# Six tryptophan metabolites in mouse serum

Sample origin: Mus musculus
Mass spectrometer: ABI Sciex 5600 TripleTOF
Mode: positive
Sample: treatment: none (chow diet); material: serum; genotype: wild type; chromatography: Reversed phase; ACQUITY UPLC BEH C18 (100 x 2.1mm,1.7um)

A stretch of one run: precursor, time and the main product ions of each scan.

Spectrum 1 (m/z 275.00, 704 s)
m/z	I(rel)
55.0550	270
69.0684	355
81.0705	89
83.0852	60
93.0663	95
96.9582	275
97.0975	194
111.9785	174
112.9867	70
122.9725	146
125.0953	545
126.9732	222
127.9551	37
133.1049	152
144.9814	158
156.9842	288
158.9932	166
170.9951	451
171.0986	999
173.0090	540
229.0705	99
257.1695	822

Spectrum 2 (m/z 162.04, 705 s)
m/z	I(rel)
70.0626	79
70.0710	53
73.0285	999
98.9620	63
116.0701	249
144.0635	101
146.0914	102

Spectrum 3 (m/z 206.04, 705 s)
m/z	I(rel)
179.0555	999

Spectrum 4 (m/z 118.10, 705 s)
m/z	I(rel)
55.9333	315
58.0644	999
59.0722	237
59.9300	34
71.9290	339
72.9358	911
76.9318	57
89.9408	203

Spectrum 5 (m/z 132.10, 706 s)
m/z	I(rel)
55.9343	250
56.9360	160
62.9274	873
62.9814	99
71.9298	389
72.9358	999
73.9366	434
86.0926	39
89.9427	297
90.9003	404
90.9389	199
113.9612	312

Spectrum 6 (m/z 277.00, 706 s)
m/z	I(rel)
112.9659	79
124.9679	419
126.0223	999
132.9635	171
163.0801	95
175.0074	294
231.0737	338
231.1316	113
231.1702	113
235.1728	114
241.0263	460
259.1264	597

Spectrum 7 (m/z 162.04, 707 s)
m/z	I(rel)
55.9331	67
70.0633	168
73.0278	999
88.0726	50
116.0691	434
146.0939	65

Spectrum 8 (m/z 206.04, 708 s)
m/z	I(rel)
55.9363	388
73.0277	886
165.0381	999

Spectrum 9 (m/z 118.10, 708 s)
m/z	I(rel)
55.9336	302
56.9405	89
58.0645	847
59.0732	174
59.9285	93
61.9260	75
71.9288	382
72.9360	999
76.9340	58
89.9390	310

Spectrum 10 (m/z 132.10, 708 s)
m/z	I(rel)
51.0210	126
55.9320	281
62.9284	999
62.9831	70
71.9295	356
72.9242	113
72.9318	77
72.9377	419
73.9369	458
88.0127	41
89.9361	383
90.9043	442
103.9561	507
113.9583	283

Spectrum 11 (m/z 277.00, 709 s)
m/z	I(rel)
119.0836	64
203.0587	84
207.0903	56
220.9855	87
259.1319	999
259.1765	63

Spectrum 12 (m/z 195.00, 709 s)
m/z	I(rel)
51.9381	62
55.0164	128
55.0524	257
57.9335	197
65.0395	140
67.0527	142
77.0361	304
91.0558	165
93.0275	334
93.0681	542
95.0467	421
95.0525	380
95.0857	84
121.0290	999
121.0681	95
139.0365	102
150.0612	424
156.9788	108
163.0752	387
167.0644	112
178.0775	115

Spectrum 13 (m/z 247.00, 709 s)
m/z	I(rel)
91.0528	117
107.0817	84
125.0894	273
146.0679	98
201.1303	173
229.1417	999

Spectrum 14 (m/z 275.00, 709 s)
m/z	I(rel)
55.0550	260
67.0517	76
79.0526	212
83.0866	97
91.0530	190
97.1025	131
107.0751	82
107.0837	123
115.0586	57
125.0977	430
161.1301	101
171.1009	806
175.1465	140
201.0832	150
214.0605	78
229.1188	120
231.1407	363
233.8391	122
239.1639	41
257.1126	170
257.1443	170
257.1741	999
257.1928	149

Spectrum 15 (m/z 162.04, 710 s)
m/z	I(rel)
70.0639	102
73.0279	999
116.0735	392
127.9703	32
131.0698	49
132.0818	49

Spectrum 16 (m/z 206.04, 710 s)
m/z	I(rel)
73.0264	999
118.0752	318
160.0683	739
164.9011	751

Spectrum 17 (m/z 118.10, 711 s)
m/z	I(rel)
55.9338	309
56.0510	36
58.0646	999
59.0723	192
59.9282	54
71.9284	291
72.9360	752
76.9339	53
89.9396	167

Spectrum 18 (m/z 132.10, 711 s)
m/z	I(rel)
55.9352	362
56.9336	217
62.9284	715
71.9291	533
72.9361	999
73.9351	767
89.9386	91
89.9453	45
90.9017	781
90.9367	740
103.9563	49
113.9634	102

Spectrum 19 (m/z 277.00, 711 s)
m/z	I(rel)
91.0531	167
126.0209	98
128.0613	132
129.0688	165
131.0820	67
151.0484	143
161.1273	148
173.8644	192
175.0819	39
179.1064	156
187.1458	80
213.0547	43
215.1428	128
217.1152	429
232.0949	178
233.1185	45
235.1661	134
247.1501	183
259.1263	999

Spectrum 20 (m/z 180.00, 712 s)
m/z	I(rel)
180.0759	999
180.0986	166

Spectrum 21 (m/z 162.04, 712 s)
m/z	I(rel)
57.9336	68
70.0659	202
73.0277	999
115.9617	48
116.0718	514
143.9552	36
146.0932	144

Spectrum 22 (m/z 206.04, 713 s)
m/z	I(rel)
61.0386	204
146.8966	632
163.1397	999

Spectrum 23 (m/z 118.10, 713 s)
m/z	I(rel)
55.9342	361
56.9401	50
58.0651	999
59.0730	240
59.9316	75
71.9281	264
72.9361	814
76.9316	161
89.9410	73
99.9637	38

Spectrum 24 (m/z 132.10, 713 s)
m/z	I(rel)
55.9314	64
55.9357	107
56.9332	43
61.9296	68
62.9268	999
71.9281	182
72.9364	708
73.9354	360
89.9374	190
90.8993	371
90.9388	219
113.9576	275

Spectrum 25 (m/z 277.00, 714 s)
m/z	I(rel)
77.0379	115
119.0883	214
121.0938	144
130.0668	224
157.1196	164
173.0550	172
179.9379	263
199.0329	184
199.1395	92
227.0500	197
231.1779	199
259.0993	210
259.1328	999

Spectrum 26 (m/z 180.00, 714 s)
m/z	I(rel)
55.9370	999
120.9502	490

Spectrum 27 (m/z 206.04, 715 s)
m/z	I(rel)
132.9008	999
148.0733	352
160.0908	366

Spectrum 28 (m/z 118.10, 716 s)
m/z	I(rel)
55.9331	250
58.0644	999
59.0725	192
59.9291	63
71.9277	287
72.9368	578
76.9308	121
89.9396	80

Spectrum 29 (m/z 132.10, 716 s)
m/z	I(rel)
51.0241	59
55.9347	391
56.9349	250
62.9276	600
62.9787	66
71.9293	443
72.9309	630
72.9371	323
73.9361	394
73.9442	142
89.9420	39
90.9041	999
90.9405	59
103.9571	169

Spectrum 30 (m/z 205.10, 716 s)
m/z	I(rel)
65.0373	203
91.0505	240
107.0891	260
115.0550	608
145.9042	304
149.0201	999

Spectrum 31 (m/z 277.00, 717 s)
m/z	I(rel)
79.0512	54
111.0006	171
119.0497	66
119.0829	44
134.1036	47
173.1069	53
213.0394	119
259.1256	999

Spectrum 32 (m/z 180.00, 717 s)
m/z	I(rel)
120.9517	699
138.9641	999

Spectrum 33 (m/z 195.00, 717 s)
m/z	I(rel)
77.0380	900
89.0553	121
93.0712	247
95.0466	999
98.9599	510
107.0861	265
136.0431	448
149.1436	469
163.0747	164
167.0653	331

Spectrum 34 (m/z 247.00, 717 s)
m/z	I(rel)
69.0685	53
79.0486	85
93.0721	170
123.0737	35
171.1190	125
173.0958	84
201.0886	68
201.1603	136
229.1438	999
229.1682	218

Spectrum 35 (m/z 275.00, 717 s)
m/z	I(rel)
55.0531	170
69.0707	136
79.0567	39
81.0676	167
83.0834	110
97.1010	339
107.0861	113
125.0937	367
143.1049	54
171.0984	898
217.0905	64
257.1148	70
257.1709	999

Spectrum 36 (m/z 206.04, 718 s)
m/z	I(rel)
73.0254	146
84.9368	315
91.0512	245
93.0624	247
137.0051	300
137.0439	500
146.8931	518
148.0674	520
165.0735	999
193.0731	119

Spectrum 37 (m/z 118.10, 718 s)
m/z	I(rel)
55.9331	282
56.0479	32
58.0645	999
59.0726	155
59.9303	95
61.9294	61
71.9285	253
72.9370	651
76.9314	119
89.9391	103

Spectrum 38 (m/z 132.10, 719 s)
m/z	I(rel)
55.9323	258
56.9342	69
61.9301	181
62.9281	912
71.9282	78
72.9326	999
72.9416	157
73.9364	140
73.9432	119
86.0952	43
89.9415	523
90.9015	636
90.9374	241
103.9569	141
113.9545	245

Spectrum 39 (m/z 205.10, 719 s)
m/z	I(rel)
77.0354	330
91.0566	537
105.0640	385
121.0650	103
129.0642	320
139.0074	221
159.0789	473
177.1351	999
187.1160	128

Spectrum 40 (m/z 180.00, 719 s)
m/z	I(rel)
73.0260	999
108.0810	405
138.9591	919

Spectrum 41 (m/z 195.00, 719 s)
m/z	I(rel)
65.0402	92
77.0350	699
77.0429	450
79.0530	506
95.0487	999
115.0518	122
121.0259	639
121.0588	125
125.0631	573
135.0419	529
135.1231	397
149.0580	973
163.0792	291
167.0790	441
177.1295	455

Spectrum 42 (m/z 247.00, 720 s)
m/z	I(rel)
55.0560	118
67.0534	32
81.0776	71
83.0468	72
95.0845	39
97.1004	117
100.9703	119
105.0690	41
114.9867	42
117.0690	86
119.0544	43
124.0819	88
124.9695	133
125.0902	89
131.0870	227
171.1005	337
229.1426	510
229.1571	999
229.1782	60

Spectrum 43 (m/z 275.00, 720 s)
m/z	I(rel)
55.0535	127
69.0692	82
79.0552	32
83.0841	78
97.1007	144
107.0850	40
125.0953	332
143.1050	48
153.0911	38
171.1001	625
221.1536	60
239.1668	51
257.1736	999

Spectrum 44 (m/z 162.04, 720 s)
m/z	I(rel)
57.9347	128
73.0275	999
116.0598	48
116.0696	327
134.0613	104
146.0999	109

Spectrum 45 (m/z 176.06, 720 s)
m/z	I(rel)
74.9348	999

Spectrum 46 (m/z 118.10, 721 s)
m/z	I(rel)
55.9350	307
56.9409	30
58.0653	999
59.0720	182
59.9314	101
71.9295	315
72.9370	529
76.9292	80
89.9413	148

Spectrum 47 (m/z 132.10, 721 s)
m/z	I(rel)
55.9367	249
56.9365	269
62.9283	999
62.9823	189
71.9277	347
72.9309	162
72.9376	556
73.9372	979
89.9376	315
90.9067	181
90.9416	317
103.9524	97

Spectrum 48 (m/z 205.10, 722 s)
m/z	I(rel)
71.9381	444
79.0533	465
91.0544	999
115.0566	281
149.0189	639

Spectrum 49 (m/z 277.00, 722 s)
m/z	I(rel)
132.0886	53
147.0909	55
157.1001	76
159.1146	144
161.0953	39
172.8638	80
173.1070	40
191.0787	84
203.0939	87
259.1274	999
259.1788	147
259.1960	98

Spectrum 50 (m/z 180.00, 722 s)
m/z	I(rel)
55.9335	999

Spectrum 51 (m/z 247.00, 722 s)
m/z	I(rel)
79.0539	40
107.0871	141
111.0770	96
125.0983	356
131.0839	104
149.0595	222
158.9775	230
187.1460	249
189.0839	250
201.0853	258
229.1458	999
229.1753	344
246.9993	286
